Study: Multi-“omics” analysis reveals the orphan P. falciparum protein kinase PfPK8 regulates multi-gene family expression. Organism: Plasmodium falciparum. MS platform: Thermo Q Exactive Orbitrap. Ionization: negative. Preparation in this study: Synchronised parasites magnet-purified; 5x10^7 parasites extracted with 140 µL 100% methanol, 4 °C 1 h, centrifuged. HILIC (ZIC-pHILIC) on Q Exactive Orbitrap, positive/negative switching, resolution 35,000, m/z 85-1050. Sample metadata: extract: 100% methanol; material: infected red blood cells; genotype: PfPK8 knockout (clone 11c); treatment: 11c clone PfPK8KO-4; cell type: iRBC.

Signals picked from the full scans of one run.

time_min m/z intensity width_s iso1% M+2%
14.65 154.012 3.6e5 11 - -
14.65 161.046 2.1e5 39 - -
14.65 478.091 1.3e5 9 - -
14.65 309.083 1.0e5 8 - -
14.65 343.118 8.7e4 9 - -
14.65 849.512 6.9e4 7 - -
14.65 283.105 6.5e4 9 - -
14.65 91.022 6.3e4 12 - -
14.65 341.999 5.7e4 6 - -
14.65 442.070 5.6e4 6 - -
14.67 193.065 4.3e5 12 - -
14.67 312.094 4.0e5 13 - -
14.67 326.026 3.8e5 7 - -
14.67 343.020 2.8e5 7 - -
14.67 303.023 2.0e5 7 - -
14.67 326.076 1.2e5 10 - -
14.67 351.069 1.1e5 7 - -
14.67 489.143 6.3e4 19 - -
14.67 155.059 6.0e4 23 - -
14.67 156.067 5.9e4 6 - -
14.67 509.091 5.8e4 5 - -
14.68 119.035 1.7e5 17 - -
14.68 208.078 1.6e5 8 - -
14.68 143.035 1.4e5 16 - -
14.68 470.114 9.4e4 7 - -
14.68 468.128 8.6e4 10 - -
14.68 623.342 8.3e4 8 - -
14.68 628.055 6.5e4 5 - -
14.68 600.228 6.4e4 6 - -
14.68 518.273 5.5e4 11 - -
14.70 149.046 5.4e4 11 - -
14.71 487.109 3.8e5 7 17 -
14.71 170.991 1.0e5 8 - -
14.71 200.174 6.1e4 9 - -
14.71 526.086 6.0e4 5 - -
14.73 428.215 3.7e5 13 21 -
14.73 155.065 2.9e5 28 - -
14.73 670.176 1.3e5 9 - -
14.73 803.213 7.6e4 5 - -
14.73 470.166 7.3e4 7 - -
